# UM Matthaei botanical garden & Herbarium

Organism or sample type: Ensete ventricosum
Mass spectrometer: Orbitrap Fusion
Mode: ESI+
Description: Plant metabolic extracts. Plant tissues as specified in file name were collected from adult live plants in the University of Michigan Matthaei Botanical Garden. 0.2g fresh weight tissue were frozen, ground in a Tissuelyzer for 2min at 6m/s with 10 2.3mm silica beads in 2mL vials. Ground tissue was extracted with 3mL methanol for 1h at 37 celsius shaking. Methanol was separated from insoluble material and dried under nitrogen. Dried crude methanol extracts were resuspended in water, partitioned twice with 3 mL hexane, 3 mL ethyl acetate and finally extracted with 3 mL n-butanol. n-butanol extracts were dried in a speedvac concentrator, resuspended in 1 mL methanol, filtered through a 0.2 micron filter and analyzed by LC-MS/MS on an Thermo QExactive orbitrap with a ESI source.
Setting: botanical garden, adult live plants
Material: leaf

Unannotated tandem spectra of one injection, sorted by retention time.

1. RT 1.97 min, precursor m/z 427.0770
- 261.0284 (100.0);
- 279.0388 (61.4);
- 321.0485 (33.1);
- 291.0389 (22.3);
- 397.1850 (16.7);
- 427.0746 (13.3);
- 265.0246 (13.1);
- 243.0189 (12.9);
- 201.0067 (11.3);
- 219.0179 (11.0);
- 189.0062 (10.8);
- 273.0280 (9.1);
- 203.0528 (8.2);
- 279.0672 (6.7);
- 170.9955 (6.4);
- 231.0179 (5.6);
- 237.0286 (5.5);
- 263.1899 (5.4)

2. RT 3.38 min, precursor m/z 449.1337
- 259.0854 (100.0);
- 277.0956 (44.5);
- 301.0964 (38.3);
- 283.0851 (35.8);
- 287.0800 (30.2);
- 241.0739 (27.6);
- 403.1259 (12.5);
- 385.1196 (7.2);
- 343.1077 (4.8);
- 305.0894 (4.2);
- 313.0963 (4.1);
- 118.0393 (3.8)

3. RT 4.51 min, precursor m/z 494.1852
- 163.0753 (100.0);
- 137.0597 (87.1);
- 175.0755 (39.4);
- 177.0907 (13.7);
- 205.0860 (8.5);
- 337.1422 (5.8);
- 187.0754 (4.9);
- 355.1553 (3.7);
- 131.0493 (3.1);
- 231.1036 (2.9);
- 195.0640 (2.7);
- 223.0961 (2.7);
- 82.8809 (2.3);
- 167.0706 (2.2);
- 150.1244 (2.2);
- 179.0703 (2.2);
- 321.2164 (2.1);
- 95.1043 (2.0)

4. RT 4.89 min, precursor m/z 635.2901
- 635.2855 (100.0);
- 215.1072 (14.8);
- 217.1215 (11.3);
- 233.1174 (10.0);
- 137.0604 (9.0);
- 412.4828 (8.2);
- 530.8580 (8.0)

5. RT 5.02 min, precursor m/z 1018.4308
- 193.0861 (100.0);
- 137.0598 (47.2);
- 203.0703 (29.5);
- 205.0859 (27.1);
- 167.0703 (26.5);
- 175.0755 (24.6);
- 191.0704 (22.3);
- 383.1512 (18.6);
- 187.0755 (17.6);
- 163.0388 (17.5);
- 339.1260 (13.8);
- 195.0655 (13.8);
- 401.1592 (11.6);
- 371.1513 (10.8);
- 365.1376 (9.9);
- 213.0900 (9.7);
- 207.0656 (9.3);
- 827.8935 (8.7)

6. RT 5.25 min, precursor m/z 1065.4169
- 1065.4160 (100.0);
- 493.1530 (32.9);
- 943.3564 (21.5);
- 911.3280 (2.4);
- 421.1316 (2.3);
- 305.0835 (2.1);
- 541.1929 (2.0);
- 944.3746 (1.9);
- 745.9565 (1.8);
- 277.0903 (1.7);
- 975.2053 (1.5);
- 82.8844 (1.2);
- 73.9249 (0.9)

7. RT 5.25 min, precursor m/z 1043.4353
- 636.2549 (100.0);
- 624.2547 (81.8);
- 753.3121 (37.6);
- 471.1758 (35.7);
- 789.3345 (30.4);
- 453.1654 (26.4);
- 522.2228 (25.4);
- 604.2287 (24.0);
- 592.2285 (24.0);
- 618.2450 (19.2);
- 513.1860 (18.9);
- 707.3068 (18.8);
- 606.2452 (18.7);
- 534.2239 (18.3);
- 515.2024 (17.3);
- 166.0862 (16.6);
- 721.2867 (16.6);
- 341.1492 (15.8)

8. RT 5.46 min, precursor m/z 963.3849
- 963.3799 (100.0);
- 391.1209 (45.7);
- 841.3199 (30.1);
- 501.1787 (9.3);
- 417.1431 (8.2);
- 103.0850 (7.1);
- 742.9916 (6.8);
- 829.9648 (6.8);
- 129.9424 (5.7)

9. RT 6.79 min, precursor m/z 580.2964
- 498.9328 (100.0);
- 155.0703 (39.0);
- 580.2964 (20.8);
- 259.1185 (18.4);
- 512.9512 (14.1);
- 345.1551 (13.8);
- 173.0806 (8.9);
- 449.1979 (8.1);
- 363.1635 (7.3);
- 241.1064 (7.0);
- 484.9136 (6.2);
- 441.2233 (4.6);
- 277.1278 (4.6);
- 556.9255 (4.1);
- 229.1765 (3.9);
- 240.7257 (3.5);
- 87.0447 (3.4);
- 90.1172 (3.1)
